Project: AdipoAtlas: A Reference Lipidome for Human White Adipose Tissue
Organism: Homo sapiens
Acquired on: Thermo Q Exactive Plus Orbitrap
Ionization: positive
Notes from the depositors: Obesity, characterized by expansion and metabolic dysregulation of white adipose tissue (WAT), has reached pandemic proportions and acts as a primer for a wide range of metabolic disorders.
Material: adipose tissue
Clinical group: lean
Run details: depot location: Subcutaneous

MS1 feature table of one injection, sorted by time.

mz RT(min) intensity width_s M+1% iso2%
645.429 5.72 1.6e6 22 68 -
554.390 5.72 8.7e5 9 26 -
326.378 5.73 3.8e6 11 23 3
623.918 5.73 9.4e5 21 - -
141.000 5.74 3.4e6 112 - -
103.956 5.74 1.2e6 56 - -
214.084 5.74 9.4e5 13 - -
601.403 5.75 1.1e6 22 - -
228.232 5.76 1.6e6 10 18 -
623.416 5.76 1.3e6 22 - -
146.980 5.78 3.8e6 2 - -
601.905 5.78 7.9e5 20 - -
668.445 5.78 5.9e5 21 - -
104.107 5.79 1.6e6 5 - -
311.294 5.79 7.4e5 10 - -
118.065 5.80 2.1e6 3 - -
510.364 5.80 1.1e6 10 25 -
298.347 5.84 2.4e6 12 23 -
518.322 5.84 1.1e6 13 - -
100.076 5.85 5.6e6 4 - -
546.355 5.85 1.6e6 13 30 6
557.377 5.86 8.0e5 21 - -
579.390 5.87 9.2e5 22 66 -
184.073 5.87 7.0e5 13 - -
118.065 5.88 2.1e6 14 - -
466.337 5.89 1.6e6 9 28 -
535.364 5.90 5.7e5 22 62 -
100.076 5.95 6.0e6 8 - -
102.092 5.95 2.9e6 13 - -
314.305 5.96 9.6e5 11 19 -
336.287 5.96 7.9e5 11 23 -
100.076 5.98 5.1e6 3 - -
214.084 5.98 9.5e5 26 - -
146.980 5.99 4.1e6 29 - -
422.311 5.99 2.2e6 10 24 -
526.431 5.99 5.9e5 27 - -
289.252 6.04 1.3e6 9 - -
482.405 6.04 7.3e5 26 - -
329.245 6.04 6.9e5 9 22 -
400.342 6.06 3.1e6 12 25 -
125.986 6.06 1.3e6 116 - -
606.352 6.08 5.9e5 10 35 -
102.092 6.10 2.1e6 8 - -
404.364 6.10 1.6e6 12 - -
228.232 6.10 1.2e6 9 - -
394.353 6.10 9.9e5 30 - -
438.379 6.10 9.4e5 27 - -
378.285 6.11 2.4e6 9 22 -
402.358 6.11 8.3e5 11 - -
562.326 6.11 7.2e5 9 31 10
118.065 6.13 2.0e6 7 - -
214.084 6.14 8.8e5 9 - -
254.248 6.15 1.1e6 10 - -
556.442 6.18 5.4e5 9 38 -
308.258 6.19 9.3e5 8 21 -
551.381 6.19 9.1e5 13 30 -
275.258 6.19 6.9e5 17 - -
518.300 6.19 6.9e5 10 22 -
273.221 6.19 6.6e5 15 - -
522.355 6.20 5.0e6 12 28 5
350.326 6.20 1.1e6 38 - -
184.073 6.20 9.3e5 4 8 -
528.393 6.20 5.2e5 12 - -
512.416 6.23 7.5e5 10 36 -
544.337 6.23 6.7e5 12 28 -
474.273 6.23 5.3e5 9 18 -
372.347 6.24 6.9e5 11 26 -
214.085 6.25 9.1e5 11 - -
333.300 6.25 5.8e5 32 24 -
306.300 6.25 1.3e6 54 - -
334.259 6.27 2.0e6 9 - -
468.389 6.28 1.5e6 9 25 -
548.372 6.28 1.1e6 11 22 -
317.232 6.28 7.9e5 8 18 -
570.385 6.28 7.8e5 10 - -
634.290 6.28 5.2e5 14 - -
214.084 6.29 9.7e5 9 - -
159.030 6.29 5.7e5 6 9 -
526.359 6.31 1.7e6 10 60 -
548.873 6.31 7.7e5 10 - -
330.300 6.32 3.0e6 10 21 -
424.363 6.32 2.5e6 9 28 -
586.309 6.32 1.9e6 12 - -
352.282 6.32 1.7e6 10 22 -
289.274 6.32 1.6e6 53 - -
534.296 6.32 1.5e6 11 27 4
214.095 6.34 8.9e5 106 - -
118.065 6.35 2.1e6 13 - -
504.847 6.35 1.2e6 11 13 -
103.956 6.35 1.2e6 6 - -
121.966 6.36 6.2e5 3 - -
426.358 6.37 4.6e6 12 29 5
141.000 6.37 3.3e6 22 - -
504.345 6.38 2.5e6 10 19 -
103.956 6.38 1.3e6 17 - -
305.247 6.38 7.6e5 15 - -
380.337 6.38 3.4e6 10 21 -
482.332 6.38 3.0e6 10 47 -
423.246 6.38 1.2e6 10 28 -
363.310 6.38 1.0e6 10 21 -
118.065 6.40 2.2e6 10 - -
214.094 6.42 8.9e5 7 - -
121.966 6.42 6.9e5 8 - -
336.326 6.43 1.3e6 10 23 -
325.235 6.43 5.9e5 8 21 -
506.361 6.44 8.0e5 9 65 -
336.311 6.44 4.2e6 10 23 2
146.980 6.44 4.0e6 12 - -
460.319 6.44 2.7e6 9 51 -
319.284 6.44 2.5e6 9 21 -
376.318 6.44 5.6e5 10 23 -
902.604 6.44 5.4e5 9 53 15
100.076 6.45 5.8e6 34 - -
379.238 6.45 1.1e6 9 29 -
858.578 6.45 8.3e5 9 52 20
438.808 6.45 8.1e5 9 29 -
484.850 6.46 6.5e5 9 - -
438.306 6.48 1.7e6 9 14 -
275.258 6.49 5.9e6 9 17 -
292.284 6.49 3.0e6 10 17 -
484.348 6.49 1.3e6 9 - -
214.084 6.49 1.1e6 12 - -
223.096 6.49 5.7e5 53 - -
462.335 6.51 1.6e6 10 54 -
146.980 6.52 3.7e6 3 - -
814.552 6.53 9.7e5 10 44 15
214.084 6.54 1.0e6 11 - -
416.293 6.54 8.4e5 8 38 -
439.303 6.54 5.4e5 10 29 -
141.000 6.55 3.5e6 5 - -
619.368 6.55 1.1e6 12 - -
327.253 6.55 5.4e5 9 34 -
146.980 6.57 4.1e6 4 - -
528.393 6.57 2.9e6 12 - -
770.525 6.57 1.1e6 10 44 -
567.355 6.57 8.5e5 10 - -
544.337 6.57 3.7e6 11 - -
440.322 6.57 1.8e6 9 49 -
726.499 6.57 9.8e5 10 - -
358.295 6.57 9.7e5 10 20 -
367.245 6.58 8.6e5 11 21 -
545.341 6.60 1.1e6 11 - -
146.980 6.62 4.0e6 5 - -
531.274 6.62 1.4e6 9 33 7
548.301 6.62 1.0e6 10 41 -
612.325 6.62 5.4e5 13 34 -
418.308 6.63 9.4e5 10 - -
818.583 6.63 7.9e5 9 42 13
774.557 6.67 1.1e6 10 40 12
682.473 6.67 6.8e5 10 43 -
487.352 6.67 5.8e5 11 - -
638.447 6.67 5.4e5 10 41 -
214.084 6.69 9.3e5 10 - -
159.030 6.69 6.6e5 38 - -
349.237 6.70 2.6e6 9 24 -
287.237 6.70 1.9e6 11 21 -
366.264 6.70 1.5e6 9 24 -
352.321 6.70 1.3e6 12 27 -
371.219 6.70 7.5e5 10 29 -
394.295 6.70 5.6e5 10 31 -
118.065 6.72 2.1e6 12 - -
324.290 6.73 1.4e6 10 23 -
263.237 6.73 6.1e5 10 23 -
730.531 6.74 1.5e6 9 39 11
364.282 6.75 1.5e6 9 - -
302.245 6.76 8.7e5 9 21 8
687.508 6.76 5.6e5 10 29 -
214.095 6.77 1.0e6 58 - -
568.406 6.78 5.4e5 9 29 -
686.505 6.80 1.4e6 9 - -
351.250 6.80 1.0e6 10 22 -
214.084 6.81 9.7e5 5 - -
146.980 6.83 4.0e6 5 - -
642.479 6.83 1.8e6 9 35 9
100.076 6.89 5.5e6 6 - -
214.084 6.89 8.1e5 11 - -
598.452 6.90 2.0e6 9 - -
480.353 6.91 8.7e5 10 - -
599.456 6.93 5.8e5 10 - -
403.305 6.94 1.2e6 9 25 -
146.980 6.95 4.2e6 19 - -
171.138 6.95 2.7e6 9 11 -
448.363 6.95 6.0e5 8 25 -
554.426 6.96 2.5e6 9 - -
118.065 6.97 2.2e6 44 - -
436.327 6.97 7.1e5 9 22 -
555.430 6.99 7.9e5 9 - -
510.400 7.02 3.2e6 9 29 6
100.076 7.02 5.7e6 7 - -
328.321 7.02 8.3e5 12 25 -
350.303 7.03 8.4e5 11 22 -
214.084 7.04 9.6e5 10 - -
401.266 7.06 1.4e6 10 - -
480.345 7.07 3.7e6 17 25 4
104.107 7.07 2.4e6 19 - -
466.374 7.11 4.1e6 9 27 -
563.045 7.11 6.1e5 19 - -
577.720 7.11 5.5e5 19 - -
214.085 7.12 9.2e5 11 - -
380.277 7.13 5.8e5 8 - -
441.413 7.14 5.5e5 11 15 -
405.321 7.15 9.2e5 9 23 -
422.347 7.16 5.1e6 9 - -
548.704 7.17 6.0e5 17 - -
563.379 7.19 5.4e5 13 - -
440.410 7.20 2.1e6 10 - -
423.351 7.20 1.2e6 9 - -
214.084 7.21 1.1e6 18 - -
217.089 7.21 7.6e5 77 - -
100.076 7.25 5.6e6 8 - -
361.295 7.25 1.7e6 9 23 -
401.341 7.25 6.4e5 8 - -
482.405 7.25 5.4e5 9 - -
533.694 7.25 5.2e5 13 79 -
378.321 7.26 5.3e6 9 22 3
548.370 7.26 8.7e5 23 - -
747.497 7.27 6.3e5 22 83 -
255.232 7.29 1.6e6 13 20 -
769.510 7.29 6.1e5 19 42 -
334.295 7.31 1.6e6 9 17 -
339.251 7.32 2.7e6 10 21 -
317.269 7.32 2.6e6 9 22 -
482.360 7.32 1.6e6 19 27 -
393.240 7.32 6.4e5 9 23 -
725.986 7.32 5.8e5 20 - -
438.379 7.32 5.5e5 10 23 -
485.360 7.32 5.3e5 10 - -
377.266 7.34 3.1e6 9 19 2
372.311 7.34 6.3e5 8 25 -
102.092 7.34 3.1e6 102 - -
703.471 7.34 9.0e5 20 74 -
725.484 7.34 7.6e5 21 - -
270.279 7.35 1.3e6 10 20 -
506.361 7.35 7.1e5 17 33 -
680.421 7.40 1.7e6 9 23 -
114.092 7.40 1.1e6 205 - -
681.458 7.40 8.2e5 21 69 -
466.425 7.40 7.9e5 10 35 -
400.306 7.40 7.1e5 8 - -
695.392 7.40 3.3e6 9 - -
702.493 7.40 5.4e5 9 57 -
679.418 7.43 4.2e6 9 - -
674.462 7.43 3.5e6 9 45 10
696.395 7.43 1.5e6 9 - -
214.085 7.45 1.0e6 7 - -
510.355 7.46 5.4e5 15 29 -
659.445 7.46 7.2e5 21 76 -
141.000 7.48 3.5e6 66 - -
637.432 7.50 5.9e5 20 90 -
118.065 7.52 2.1e6 8 - -
300.290 7.55 2.3e6 10 21 -
508.376 7.55 8.8e5 20 31 -
289.274 7.56 7.2e5 9 19 -
288.922 7.58 1.3e6 81 - -
322.271 7.59 8.1e5 10 - -
269.226 7.61 1.1e6 11 22 -
214.084 7.63 1.0e6 15 - -
159.011 7.63 7.8e5 186 - -
164.921 7.66 7.3e5 59 - -
100.076 7.67 6.0e6 15 - -
494.369 7.68 6.6e5 9 25 -
146.980 7.71 4.5e6 34 - -
118.065 7.72 2.0e6 6 - -
216.923 7.73 5.3e5 67 - -
177.055 7.74 1.2e6 67 - -
223.096 7.78 6.1e5 61 - -
114.092 7.84 1.1e6 17 - -
223.096 7.84 6.0e5 6 - -
450.342 7.85 9.1e5 8 30 -
100.076 7.87 5.7e6 7 - -
214.084 7.89 1.1e6 13 - -
326.305 7.90 1.9e6 10 20 -
348.287 7.90 5.4e5 10 - -
354.336 7.92 1.4e6 18 28 -
376.318 7.92 7.6e5 19 27 -
146.980 7.94 4.6e6 39 - -
118.065 7.95 2.1e6 8 - -
360.311 7.95 5.3e5 10 20 -
214.095 7.97 1.0e6 34 - -
102.092 8.00 2.5e6 4 - -
406.316 8.00 9.1e5 9 26 -
540.876 8.00 5.7e5 10 - -
562.387 8.01 7.2e5 10 - -
333.236 8.01 6.3e5 9 19 -
141.000 8.03 3.6e6 13 - -
159.030 8.03 7.5e5 21 - -
540.374 8.04 8.7e5 10 23 -
102.092 8.04 2.6e6 2 - -
361.166 8.04 5.7e5 11 25 -
716.473 8.05 2.3e6 8 50 10
125.986 8.05 1.2e6 9 - -
721.428 8.07 1.4e6 8 47 13
737.402 8.07 1.0e6 9 47 12
518.361 8.08 1.1e6 9 66 -
118.065 8.09 2.1e6 6 - -
336.326 8.09 5.6e5 17 29 -
546.353 8.09 5.4e5 11 36 -
428.373 8.10 1.0e6 12 28 -
524.371 8.10 4.4e6 15 28 5
114.092 8.10 1.2e6 18 - -
430.389 8.10 1.0e6 10 27 -
199.189 8.12 1.6e6 195 - -
214.084 8.14 1.0e6 11 - -
214.095 8.14 7.6e5 11 - -
125.986 8.15 1.3e6 59 5 -
496.348 8.16 1.3e6 10 63 -
262.166 8.16 5.6e5 9 18 -
102.092 8.17 3.1e6 9 - -
400.378 8.17 1.0e6 11 28 -
354.300 8.18 5.4e6 9 22 3
504.441 8.18 3.6e6 9 - -
474.335 8.18 1.3e6 10 55 -
410.266 8.18 8.6e5 9 20 -
498.363 8.18 6.5e5 8 50 -
553.382 8.18 5.8e5 9 - -
395.296 8.19 1.2e6 9 - -
214.084 8.20 1.0e6 8 - -
394.293 8.22 5.7e6 9 - -
199.189 8.23 1.5e6 9 - -
505.444 8.23 1.2e6 9 - -
118.065 8.23 2.2e6 10 - -
362.290 8.23 9.7e5 9 28 -
452.322 8.24 9.9e5 9 47 -
476.350 8.24 8.5e5 8 18 -
121.966 8.24 7.5e5 33 - -
159.011 8.25 8.6e5 36 - -
496.421 8.25 6.7e5 7 21 -
310.274 8.25 5.2e5 8 20 -
100.076 8.26 6.0e6 16 - -
531.369 8.26 8.3e5 8 51 -
349.211 8.27 6.8e5 10 24 -
177.055 8.28 1.3e6 26 - -
509.356 8.28 7.2e5 10 64 -
223.096 8.28 6.2e5 38 - -
304.261 8.28 6.0e5 10 - -
118.065 8.33 2.2e6 8 - -
141.000 8.34 3.6e6 6 - -
454.337 8.34 8.7e5 9 47 -
159.011 8.34 8.2e5 8 - -
487.343 8.35 7.9e5 9 44 -
452.394 8.36 8.7e5 9 26 -
102.092 8.36 3.1e6 21 - -
583.415 8.36 6.0e5 8 52 -
355.284 8.38 6.5e5 9 28 -
798.557 8.38 5.7e5 8 43 14
216.923 8.38 5.5e5 35 - -
288.922 8.40 1.3e6 23 - -
226.951 8.42 1.6e6 107 - -
395.277 8.42 1.5e6 9 22 -
220.934 8.42 1.0e6 25 - -
214.085 8.42 8.4e5 13 - -
214.084 8.44 1.2e6 15 - -
100.076 8.46 5.6e6 4 - -
408.368 8.46 1.0e6 10 - -
214.095 8.48 9.6e5 31 - -
146.980 8.49 4.5e6 15 - -
758.562 8.55 5.7e5 9 - -
614.340 8.55 5.7e5 12 - -
159.011 8.56 9.6e5 13 - -
325.211 8.57 2.2e6 8 20 -
364.342 8.57 1.6e6 9 22 -
387.182 8.58 1.0e6 15 22 -
347.315 8.59 6.4e5 10 24 -
393.199 8.61 1.5e6 12 - -
550.387 8.61 6.6e5 16 - -
223.096 8.61 6.3e5 3 - -
714.536 8.61 6.0e5 9 47 14
141.000 8.64 3.6e6 4 - -
434.301 8.65 6.4e5 8 26 -
118.065 8.66 2.2e6 14 - -
308.295 8.66 1.2e6 10 24 -
214.084 8.66 1.1e6 4 - -
331.284 8.66 5.8e5 7 20 -
282.279 8.68 2.7e6 11 20 -
303.289 8.68 2.0e6 9 21 9
320.316 8.68 1.5e6 10 22 -
104.107 8.69 3.9e6 18 7 -
506.457 8.69 3.3e6 10 34 7
670.509 8.70 8.1e5 8 31 8
758.483 8.74 9.2e5 9 47 13
141.000 8.76 3.8e6 8 - -
386.326 8.76 2.5e6 11 22 3
118.065 8.76 2.2e6 6 - -
214.085 8.76 1.2e6 4 - -
215.089 8.76 1.2e6 232 - -
214.084 8.76 1.1e6 12 - -
214.095 8.76 1.1e6 27 - -
159.030 8.76 8.0e5 22 - -
223.096 8.77 6.2e5 9 - -
114.092 8.79 1.1e6 39 - -
149.023 8.80 1.5e6 67 - -
626.483 8.80 8.3e5 7 46 9
146.980 8.81 4.6e6 23 - -
363.253 8.81 6.5e5 21 - -
121.966 8.81 8.2e5 38 - -
223.096 8.81 6.3e5 4 - -
357.300 8.84 2.6e6 8 23 3
374.326 8.84 2.0e6 8 23 -
339.289 8.84 6.7e5 7 - -
118.065 8.87 2.2e6 20 - -
